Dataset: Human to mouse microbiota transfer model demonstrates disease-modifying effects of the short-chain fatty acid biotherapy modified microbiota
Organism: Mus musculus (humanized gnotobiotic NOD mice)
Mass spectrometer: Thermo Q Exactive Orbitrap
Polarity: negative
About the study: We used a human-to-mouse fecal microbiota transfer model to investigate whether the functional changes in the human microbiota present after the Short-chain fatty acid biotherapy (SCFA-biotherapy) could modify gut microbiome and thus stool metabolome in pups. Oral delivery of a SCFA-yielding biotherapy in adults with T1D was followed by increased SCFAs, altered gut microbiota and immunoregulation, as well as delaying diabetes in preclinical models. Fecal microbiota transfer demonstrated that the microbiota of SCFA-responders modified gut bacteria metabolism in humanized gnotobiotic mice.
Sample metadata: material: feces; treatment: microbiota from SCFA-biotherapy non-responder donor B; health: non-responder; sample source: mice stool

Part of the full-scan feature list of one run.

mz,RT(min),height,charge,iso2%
479.199,15.22,1.9e6,1,-
245.067,15.22,1.1e6,-,-
114.020,15.22,5.2e5,-,-
211.001,15.23,1.5e6,-,-
213.040,15.23,6.2e5,-,-
415.180,15.23,6.0e5,-,-
312.094,15.23,4.5e5,-,-
374.168,15.25,2.8e6,1,-
154.012,15.25,2.6e6,-,-
115.003,15.25,1.4e6,-,-
88.040,15.25,9.3e5,-,-
290.044,15.25,8.4e5,-,-
190.072,15.25,8.2e5,-,-
229.012,15.25,6.7e5,-,-
413.107,15.25,5.3e5,-,-
379.172,15.25,5.2e5,-,-
187.988,15.25,4.9e5,-,-
115.040,15.25,4.5e5,-,-
474.146,15.25,3.5e5,-,-
137.041,15.27,3.1e6,-,-
171.030,15.27,5.1e5,-,-
132.022,15.27,4.5e5,-,-
132.012,15.27,4.0e5,-,-
172.010,15.27,3.2e5,-,-
251.023,15.28,1.1e6,-,-
169.986,15.28,9.0e5,-,-
284.044,15.28,7.2e5,-,-
210.052,15.28,3.8e5,-,-
283.097,15.28,3.5e5,-,-
132.020,15.28,3.4e5,-,-
286.078,15.28,3.3e5,-,-
305.135,15.30,2.3e6,1,-
159.030,15.30,1.9e6,1,-
316.115,15.30,1.2e6,-,-
193.017,15.30,9.5e5,-,-
142.051,15.30,7.6e5,-,-
388.148,15.30,4.0e5,-,-
217.083,15.31,2.2e6,-,-
246.044,15.31,2.2e6,-,-
334.033,15.31,1.8e6,-,-
321.117,15.31,1.1e6,-,-
229.046,15.31,1.0e6,-,-
244.058,15.31,6.9e5,-,-
253.093,15.31,3.9e5,-,-
289.056,15.31,3.6e5,-,-
374.109,15.31,3.3e5,-,-
198.041,15.33,1.2e6,-,-
448.156,15.33,6.4e5,-,-
282.065,15.33,6.2e5,-,-
268.049,15.33,5.5e5,-,-
157.014,15.33,4.7e5,-,-
437.177,15.33,3.8e5,-,-
230.030,15.34,2.7e6,1,-
255.072,15.34,8.8e5,-,-
318.082,15.34,6.5e5,-,-
189.040,15.34,5.9e5,-,-
281.033,15.34,4.5e5,-,-
279.018,15.34,4.2e5,-,-
458.142,15.36,4.5e5,-,-
336.094,15.37,2.6e6,-,-
311.056,15.37,4.8e5,-,-
126.020,15.37,4.6e5,-,-
387.091,15.37,3.9e5,-,-
194.032,15.37,3.6e5,-,-
302.119,15.39,5.6e5,-,-
432.199,15.39,5.5e5,-,-
131.046,15.39,4.8e5,-,-
259.046,15.40,2.1e6,1,-
202.036,15.40,1.2e6,-,-
408.096,15.40,9.2e5,-,-
174.077,15.40,4.9e5,-,-
430.157,15.40,4.1e5,-,-
369.130,15.40,3.7e5,-,-
382.134,15.40,3.3e5,-,-
243.051,15.42,2.9e6,-,-
94.980,15.42,2.7e6,-,-
476.152,15.42,8.0e5,-,-
120.067,15.42,6.9e5,-,-
328.097,15.42,5.2e5,-,-
200.068,15.42,5.1e5,-,-
232.082,15.42,4.2e5,-,-
413.131,15.42,3.9e5,-,-
293.099,15.43,1.1e6,-,-
377.156,15.43,4.0e5,-,-
445.192,15.43,3.9e5,-,-
317.110,15.45,1.3e6,-,-
137.054,15.45,5.6e5,-,-
319.097,15.45,4.7e5,-,-
126.003,15.45,3.2e5,-,-
166.014,15.46,8.2e5,-,-
244.046,15.46,7.7e5,-,-
433.156,15.46,6.6e5,-,-
182.046,15.46,6.6e5,-,-
146.082,15.46,4.1e5,-,-
407.166,15.46,3.2e5,-,-
162.041,15.46,3.2e5,-,-
307.151,15.46,3.1e5,-,-
274.104,15.48,2.3e6,1,-
260.089,15.48,2.2e6,-,-
258.038,15.48,1.9e6,-,-
